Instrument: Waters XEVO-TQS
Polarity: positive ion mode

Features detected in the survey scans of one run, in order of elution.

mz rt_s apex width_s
264.237 208 4.6e7 56
264.174 208 4.4e7 58
263.859 208 4.2e7 58
263.733 208 3.9e7 60
263.670 208 3.5e7 58
264.426 208 3.0e7 56
231.020 208 2.0e7 24
231.209 208 1.9e7 22
230.894 208 1.9e7 22
231.146 208 1.9e7 22
231.083 208 1.9e7 22
231.336 208 1.7e7 22
230.705 208 1.6e7 22
230.768 208 1.6e7 22
231.399 208 1.5e7 20
230.642 208 1.3e7 20
265.183 208 1.1e7 54
263.985 210 4.4e7 56
263.922 210 4.2e7 58
486.401 210 3.0e7 44
486.212 210 2.9e7 46
486.149 210 2.6e7 52
486.779 210 2.3e7 24
231.272 210 2.2e7 26
263.544 210 1.8e7 58
485.960 210 1.8e7 46
485.897 210 1.2e7 30
230.579 210 1.0e7 18
173.345 210 9.9e6 110
458.482 212 4.8e7 24
458.419 212 4.6e7 44
458.356 212 4.3e7 46
458.167 212 4.2e7 48
264.048 212 4.2e7 60
458.293 212 4.2e7 24
264.363 212 3.9e7 54
458.104 212 3.7e7 42
458.734 212 3.5e7 46
458.041 212 3.4e7 48
486.527 212 3.2e7 44
